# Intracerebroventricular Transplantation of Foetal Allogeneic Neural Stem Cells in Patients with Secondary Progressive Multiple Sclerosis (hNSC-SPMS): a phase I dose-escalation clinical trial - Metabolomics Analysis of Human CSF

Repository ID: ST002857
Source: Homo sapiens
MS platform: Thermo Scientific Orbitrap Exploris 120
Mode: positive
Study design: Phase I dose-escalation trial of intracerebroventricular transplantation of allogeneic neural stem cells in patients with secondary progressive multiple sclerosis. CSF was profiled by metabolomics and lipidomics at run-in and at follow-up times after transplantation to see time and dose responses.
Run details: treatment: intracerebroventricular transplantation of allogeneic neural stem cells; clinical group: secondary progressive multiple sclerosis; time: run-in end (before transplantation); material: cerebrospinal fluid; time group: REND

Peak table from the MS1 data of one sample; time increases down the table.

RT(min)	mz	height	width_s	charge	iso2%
2.61	776.2333	1.0e5	4	1	39
2.61	523.0975	6.8e4	1	-	-
2.61	724.1444	6.2e4	4	-	-
2.62	679.4185	3.6e5	1	1	-
2.62	644.4945	1.3e5	2	1	-
2.62	199.1693	7.3e4	2	-	-
2.62	424.2720	5.8e4	1	-	-
2.62	711.1282	7.2e5	1	1	38
2.62	613.1479	5.1e5	1	1	28
2.62	657.1119	2.8e5	1	1	30
2.62	651.1039	2.2e5	1	1	-
2.62	649.4504	2.0e5	2	1	-
2.62	447.1003	1.6e5	2	1	-
2.62	356.0689	1.5e5	2	-	-
2.62	130.1591	1.5e5	12	-	-
2.62	706.1728	1.3e5	1	-	-
2.62	521.1183	1.2e5	2	-	-
2.62	357.0668	1.1e5	1	-	-
2.62	225.0429	8.0e4	1	-	-
2.62	572.1504	7.9e4	2	1	-
2.63	85.0761	5.7e5	5	-	-
2.63	145.9855	2.8e5	4	-	-
2.63	121.9663	2.5e5	5	-	-
2.63	83.0605	2.1e5	1	-	-
2.63	373.0806	1.8e5	1	1	-
2.63	87.0918	1.3e5	1	-	-
2.63	103.9555	1.3e5	5	-	-
2.63	154.9902	1.2e5	11	-	-
2.63	101.0712	9.8e4	1	-	-
2.63	170.0964	7.8e4	14	-	-
2.63	629.0985	6.9e4	2	-	-
2.63	105.9537	6.9e4	4	-	-
2.63	232.1697	6.6e4	1	-	-
2.63	577.1056	6.5e4	2	-	-
2.63	645.0933	5.8e4	2	-	-
2.63	145.9792	5.6e4	5	-	-
2.63	653.1242	5.1e4	1	-	-
2.63	930.2264	4.9e4	11	-	-
2.63	130.5333	4.8e4	2	-	-
2.63	228.2322	6.4e5	1	1	-
2.63	605.4240	4.3e5	2	1	-
2.63	782.1887	2.1e5	4	-	-
2.63	600.4684	2.0e5	2	1	-
2.64	556.4421	3.3e5	2	1	-
2.64	423.3083	2.4e5	4	1	-
2.64	638.1095	1.4e5	1	-	-
2.64	599.0874	5.2e4	2	-	-
2.64	727.2753	5.3e5	1	1	-
2.64	700.3144	4.6e5	1	1	-
2.64	783.1672	3.3e5	2	1	56
2.64	713.1073	2.7e5	1	1	-
2.64	682.3635	2.0e5	1	-	-
2.64	123.9645	1.7e5	5	-	-
2.64	795.2626	1.5e5	1	1	-
2.64	632.1539	1.3e5	1	-	-
2.64	863.2501	1.1e5	1	-	-
2.64	931.2364	1.0e5	1	-	-
2.64	639.1068	9.7e4	1	1	-
2.64	778.2118	6.2e4	1	1	-
2.65	561.3976	6.6e5	2	1	7
2.65	372.2873	2.6e5	2	1	-
2.65	656.2268	9.5e4	2	1	27
2.65	350.3054	8.9e4	2	-	-
2.65	79.0291	6.7e4	8	-	-
2.65	141.1023	6.2e4	11	-	-
2.65	649.1245	2.0e5	1	1	50
2.65	87.0918	1.6e5	1	-	-
2.65	147.9837	1.2e5	5	-	-
2.65	105.0425	7.7e4	14	-	-
2.65	593.1581	7.6e4	2	-	-
2.65	594.1576	6.2e4	1	-	-
2.65	701.1384	5.1e4	1	-	-
2.65	110.0202	6.0e5	12	-	-
2.65	469.3931	1.2e5	2	-	-
2.65	723.1434	9.2e4	5	-	-
2.65	616.1452	5.8e4	1	-	-
2.65	611.1688	5.3e4	2	-	-
2.65	538.1814	4.7e4	2	1	-
2.66	512.4160	4.4e5	2	1	-
2.66	613.1480	4.2e5	2	-	-
2.66	657.1121	4.2e5	1	1	35
2.66	651.1039	4.1e5	1	1	48
2.66	658.2059	2.6e5	2	1	37
2.66	725.0990	8.7e4	1	1	-
2.66	124.0870	4.8e5	2	-	-
2.66	83.0605	3.0e5	1	-	-
2.66	97.0762	8.5e4	3	-	-
2.66	435.2027	8.2e4	1	-	-
2.67	468.3897	5.0e5	2	-	-
2.67	380.3371	1.8e5	2	-	-
2.67	254.2478	1.4e5	1	-	-
2.67	174.1277	1.3e5	12	-	-
2.67	88.1122	8.8e4	10	-	-
2.67	548.3010	6.3e5	1	1	-
2.67	531.2744	3.6e5	1	1	-
2.67	931.2046	3.3e5	4	-	-
2.67	576.3322	3.2e5	1	1	-
2.67	933.2037	2.6e5	4	-	-
2.67	767.1362	1.1e5	4	1	51
2.67	391.1763	8.8e4	1	-	-
2.67	935.2023	6.6e4	4	1	-
2.67	703.8674	5.8e4	2	-	-
2.67	363.3107	5.1e4	2	-	-
2.68	545.0797	7.1e5	1	1	24
2.68	427.3031	6.3e5	1	1	-
2.68	713.1072	5.9e5	1	1	45
2.68	424.3634	2.9e5	2	1	-
2.68	569.2304	1.6e5	1	-	-
2.68	708.1517	1.4e5	1	-	-
2.68	540.1243	9.3e4	1	-	-
2.68	348.2874	8.8e4	2	-	-
2.68	326.3053	4.6e4	3	-	-
2.68	763.0841	7.7e5	1	1	41
2.68	690.1413	1.6e5	1	1	40
2.68	655.1040	1.6e5	1	1	-
2.68	785.0660	1.4e5	1	1	-
2.68	717.0787	1.1e5	1	1	55
2.68	213.1418	6.9e4	12	-	-
2.69	322.0777	2.5e5	2	-	-
2.69	561.1110	2.2e5	1	1	-
2.69	691.3140	1.2e5	1	-	-
2.69	228.2321	5.1e4	1	-	-
2.69	697.0756	4.8e4	1	-	-
2.69	299.0618	7.5e5	2	1	12
2.69	313.1138	6.7e5	2	1	12
2.69	336.1298	6.5e5	2	-	-
2.69	427.2456	5.1e5	1	1	-
2.69	135.0029	3.5e5	2	-	-
2.69	281.0511	2.6e5	2	-	-
2.69	773.0739	2.4e5	1	1	50
2.69	392.3136	1.6e5	2	1	-
2.69	397.2925	1.5e5	1	-	-
2.69	300.0609	1.4e5	2	-	-
2.69	337.1285	1.0e5	2	-	-
2.69	314.1128	1.0e5	2	-	-
2.69	338.1266	8.1e4	2	-	-
2.69	935.1646	6.4e4	2	1	-
2.69	115.0731	4.9e4	2	-	-
2.70	835.1237	3.0e5	3	1	49
2.70	316.0919	1.5e5	2	-	-
2.70	264.0902	7.7e4	2	-	-
2.70	335.0958	7.0e4	2	-	-
2.70	465.2799	5.9e4	1	-	-
2.70	338.1091	5.6e4	2	-	-
2.70	789.1182	5.5e4	2	1	-
2.70	760.8226	5.4e4	4	-	-
2.70	499.1284	1.3e5	1	1	-
2.70	356.0690	6.3e4	2	-	-
2.70	110.5219	5.0e4	6	-	-
2.70	570.1712	6.6e5	1	1	27
2.70	113.0711	5.3e5	1	-	-
2.70	124.0871	4.1e5	1	-	-
2.70	521.1185	2.0e5	1	1	-
2.70	597.1086	5.4e4	1	-	-
2.70	329.1596	5.1e4	13	-	-
2.70	165.1135	4.7e4	9	-	-
2.71	340.3574	4.0e5	4	1	-
2.71	247.1666	3.6e5	12	-	-
2.71	608.8772	3.2e5	17	-	-
2.71	917.1530	3.1e5	5	1	64
2.71	83.0605	2.5e5	1	-	-
2.71	505.0871	2.4e5	1	1	24
2.71	468.3896	1.7e5	1	-	-
2.71	474.3485	1.6e5	1	-	-
2.71	399.3081	1.3e5	4	1	-
2.71	352.3211	1.2e5	1	-	-
2.71	87.0918	1.2e5	1	-	-
2.71	597.2018	1.2e5	2	1	27
2.71	762.1806	1.1e5	3	1	45
2.71	745.1543	1.0e5	3	1	43
2.71	101.0712	9.9e4	1	-	-
2.71	523.0978	6.8e4	2	-	-
2.71	304.2999	6.3e4	11	-	-
2.71	336.3262	4.8e5	1	1	-
2.71	912.1977	2.4e5	3	1	64
2.71	355.2820	2.3e5	4	-	-
2.71	373.0980	1.5e5	2	1	-
2.71	171.1492	6.4e4	12	-	-
2.71	613.1478	4.8e4	2	-	-
2.72	763.0841	7.8e5	1	1	39
2.72	80.0495	6.4e5	12	-	-
2.72	655.1042	2.2e5	1	1	38
2.72	403.1275	2.0e5	1	1	-
2.72	690.1414	1.6e5	1	1	38
2.72	424.3634	1.2e5	2	-	-
2.72	372.2874	1.1e5	2	-	-
2.72	420.1541	1.0e5	1	-	-
2.72	717.0786	1.0e5	1	-	-
2.72	921.1503	5.7e4	5	1	-
2.72	786.0663	5.6e4	1	-	-
2.72	673.1149	4.7e4	2	-	-
2.72	695.0965	1.3e5	2	1	47
2.73	263.2370	2.2e5	1	-	-
2.73	380.3371	1.4e5	1	-	-
2.73	311.2556	6.3e4	5	-	-
2.73	363.3106	5.3e4	1	-	-
2.73	397.2925	1.6e5	1	-	-
2.73	333.2765	4.8e4	1	-	-
2.74	336.3110	1.7e5	1	-	-
2.74	110.5218	4.8e4	3	-	-
2.74	621.0777	3.9e5	2	1	30
2.74	403.2327	3.7e5	16	-	-
2.74	495.2906	1.2e5	1	1	-
2.74	387.3106	1.0e5	1	-	-
2.74	319.2843	9.2e4	2	-	-
2.74	616.1226	6.4e4	2	1	48
2.74	422.3478	5.1e4	1	-	-
2.75	507.0948	1.1e5	2	1	22
2.75	707.4921	5.3e4	2	-	-
2.75	348.2874	3.2e5	2	1	-
2.75	725.1427	7.3e4	2	1	-
2.75	723.1438	6.6e4	3	-	-
2.75	326.3054	6.2e4	2	-	-
2.75	444.3062	5.7e4	2	-	-
2.76	785.1468	3.5e5	2	1	52
2.76	128.1183	1.3e5	2	-	-
2.76	87.0918	1.3e5	2	-	-
2.76	111.0919	8.0e4	2	-	-
2.76	780.1912	5.9e4	2	-	-
2.76	248.1699	4.8e4	11	-	-
2.76	399.3947	4.6e4	2	-	-
2.76	663.4664	1.2e5	3	1	-
2.76	649.1456	8.1e4	1	1	32
2.76	841.1578	6.7e4	3	-	-
2.76	658.5106	6.7e4	2	1	-
2.76	636.1487	6.3e4	7	1	-
2.77	848.1116	8.1e4	4	-	-
2.77	380.2772	7.5e4	2	-	-
2.77	689.0652	5.4e4	1	-	-
2.77	427.2455	2.1e5	1	1	-
2.77	614.4843	1.5e5	2	1	-
2.77	620.4431	1.1e5	3	1	-
2.77	873.1597	9.0e4	2	1	54
2.77	217.1047	8.0e4	14	-	-
2.77	88.0758	5.9e4	12	-	-
2.78	852.2304	4.1e5	2	1	64
2.78	447.1847	1.9e5	1	-	-
2.78	471.3295	7.0e4	1	-	-
2.78	851.2524	6.8e4	2	-	-
2.78	842.1560	6.6e4	3	1	-
2.79	629.0985	3.5e5	1	1	26
2.79	845.1133	3.2e5	3	1	53
2.79	565.0821	3.2e5	1	1	21
2.79	570.4579	1.9e5	1	1	-
2.79	583.0929	1.5e5	1	1	33
2.79	561.1112	1.1e5	1	1	-
2.79	840.1578	1.0e5	3	-	-
2.79	799.1624	8.9e4	2	-	-
2.79	651.0804	8.3e4	1	1	-
2.79	800.1629	8.2e4	2	1	37
2.79	228.2321	5.4e4	1	-	-
2.79	523.0975	4.2e5	1	1	21
2.79	540.1243	3.7e5	1	1	28
2.79	469.3137	3.7e5	1	1	-
2.79	619.4396	2.4e5	3	-	-
2.79	613.0671	1.9e5	1	1	29
2.79	554.1005	1.0e5	5	-	-
2.79	697.0758	1.2e5	1	1	46
2.79	879.1679	6.4e4	2	1	47
2.79	555.0969	5.8e4	2	-	-
2.79	383.2770	5.2e4	1	-	-
2.80	352.3211	8.2e5	2	1	2
2.80	270.9777	4.8e5	2	1	-
2.80	472.9021	3.3e5	17	1	-
2.80	218.9197	2.7e5	2	-	-
2.80	352.8976	2.6e5	2	-	-
2.80	447.0998	2.3e5	2	1	18
2.80	73.0465	2.1e5	2	-	-
2.80	406.9526	1.2e5	2	-	-
2.80	171.9430	7.1e4	1	-	-
2.80	578.2655	6.5e4	1	-	-
2.80	442.2902	6.4e4	2	-	-
2.80	243.9417	6.3e4	2	-	-
2.80	326.9666	5.9e4	2	-	-
2.80	503.1621	5.7e4	1	-	-
2.80	107.9670	5.4e4	2	-	-
2.80	725.6174	4.7e4	1	-	-
2.80	486.1467	8.1e5	2	1	19
2.80	114.0735	6.6e5	2	-	-
2.80	446.1197	5.5e5	2	-	-
2.80	135.0029	5.4e5	2	-	-
2.80	415.0369	5.3e5	2	1	19
2.80	429.0887	5.2e5	2	1	21
2.80	634.8765	4.9e5	8	-	-
2.80	401.0755	4.9e5	2	1	17
2.80	391.0913	4.5e5	2	1	17
2.80	473.1151	3.6e5	2	1	20
2.80	420.8851	3.2e5	2	1	36
2.80	467.1237	2.9e5	2	1	-
2.80	553.1004	2.8e5	3	-	-
2.80	80.9479	2.0e5	1	-	-
2.80	488.8726	1.9e5	7	-	-
2.80	474.9400	1.4e5	1	-	-
2.80	242.9255	1.2e5	2	-	-
2.80	535.1706	1.1e5	1	-	-
2.80	359.0285	1.1e5	2	-	-
2.80	354.8948	1.1e5	2	-	-
2.80	284.9102	1.0e5	2	-	-
2.80	382.0446	9.7e4	2	-	-
2.80	542.9279	8.2e4	2	-	-
2.80	338.9652	7.8e4	1	-	-
2.80	120.9874	6.4e4	2	-	-
2.80	414.1068	6.3e4	1	-	-
2.80	162.9069	5.9e4	2	-	-
2.80	132.9873	5.8e4	2	-	-
2.80	378.9004	5.7e4	2	-	-
2.80	256.9620	5.2e4	2	-	-
2.80	493.2026	5.1e4	2	-	-
2.80	147.0643	5.0e4	2	-	-
2.80	268.9621	5.0e4	2	-	-
2.80	132.0033	4.9e4	2	-	-
2.80	136.0482	4.7e4	3	-	-
2.81	575.4133	7.7e5	3	1	8
2.81	540.8897	3.9e5	23	-	-
2.81	556.8602	1.3e5	4	-	-
2.81	448.1174	8.3e4	2	-	-
2.81	326.8767	6.7e4	2	-	-
2.81	124.0870	6.1e5	1	-	-
2.81	113.0711	5.7e5	1	-	-
2.81	83.0605	5.0e5	1	-	-
2.81	763.0840	3.1e5	1	1	39
2.81	711.1280	1.2e5	2	1	47
2.81	717.0789	9.3e4	1	1	-
2.81	101.0712	6.6e4	2	-	-
2.81	785.0658	6.0e4	1	1	-
2.81	373.0806	5.3e4	3	-	-
2.81	108.0684	4.7e4	2	-	-
2.82	482.4054	2.9e5	3	1	-
2.82	87.0918	9.3e4	1	-	-
2.82	570.4579	8.9e4	1	-	-
2.82	380.2772	7.9e4	1	-	-
2.82	702.2141	3.3e5	3	1	-
2.82	635.1300	2.7e5	3	1	-
2.82	526.4316	2.1e5	1	1	-
2.82	505.0870	1.6e5	1	1	32
2.82	919.1530	9.1e4	2	-	-
2.82	685.4359	9.0e4	2	-	-
2.82	695.0966	8.3e4	3	-	-
2.82	709.1484	8.2e4	1	1	-
2.82	225.0429	7.2e4	1	-	-
2.83	785.1467	4.5e5	2	-	-
2.83	787.1451	2.1e5	2	1	20
2.83	713.1072	1.2e5	1	1	36
2.83	451.3397	9.8e4	1	-	-
2.83	140.0683	3.2e5	4	-	-
2.83	234.1319	1.4e5	2	2	-
2.83	358.2438	6.3e4	1	2	-
2.83	254.6452	4.8e4	2	-	-
2.83	575.1266	4.7e4	2	1	-
2.84	113.0711	7.6e5	1	-	-
2.84	124.0871	4.9e5	1	-	-
2.84	425.2875	4.9e5	1	1	-
2.84	83.0605	4.9e5	1	-	-
2.84	353.2662	1.9e5	2	1	-
2.84	239.2369	1.9e5	2	1	-
2.84	841.0615	8.5e4	1	1	58
2.84	686.4395	4.8e4	2	-	-
2.84	786.1473	3.0e5	2	-	-
2.84	437.1935	7.3e4	2	-	-
2.84	852.2302	5.3e5	3	1	74
2.84	110.0202	2.6e5	2	-	-
2.84	727.1229	1.2e5	2	-	-
2.84	311.2557	1.1e5	1	-	-
2.84	768.1181	1.1e5	2	1	-
2.84	728.1233	1.0e5	2	1	-
2.84	350.3265	1.0e5	2	-	-
2.84	651.1256	9.9e4	1	-	-
2.84	781.1892	9.0e4	3	-	-
2.84	719.2274	5.8e4	1	-	-
2.85	721.1854	4.8e5	2	1	37
2.85	716.2296	2.9e5	2	-	-
2.85	394.3528	2.9e5	3	1	-
2.85	247.1666	2.8e5	4	-	-
2.85	438.3791	2.6e5	3	1	-
2.85	103.9555	8.8e4	1	-	-
2.85	338.3418	4.4e5	2	1	-
2.85	98.5122	1.7e5	1	-	-
2.85	878.1895	1.4e5	1	-	-
2.86	356.2853	2.5e5	3	-	-
2.86	308.0258	4.5e5	2	-	-
2.86	568.1914	4.2e5	3	-	-
2.86	299.0794	3.1e5	2	-	-
2.86	168.0549	2.8e5	3	-	-
2.86	389.1121	2.4e5	3	-	-
2.87	281.0521	8.1e5	2	-	-
2.87	617.0910	6.6e5	1	1	-
2.87	298.0819	5.2e5	2	-	-
2.87	322.0777	4.9e5	1	-	-
2.87	73.0465	4.6e5	2	-	-
2.87	315.0930	4.1e5	2	-	-
2.87	147.0643	2.9e5	2	-	-
2.87	174.0400	2.7e5	2	-	-
2.87	139.9076	2.4e5	2	-	-
2.87	905.0794	1.8e5	3	-	-
2.87	543.1024	3.6e5	2	-	-
2.87	150.0443	3.5e5	2	-	-
2.87	225.0428	2.1e5	2	-	-
2.87	207.0317	1.8e5	2	-	-
2.88	264.0901	2.5e5	2	-	-
2.88	249.0584	2.0e5	2	-	-
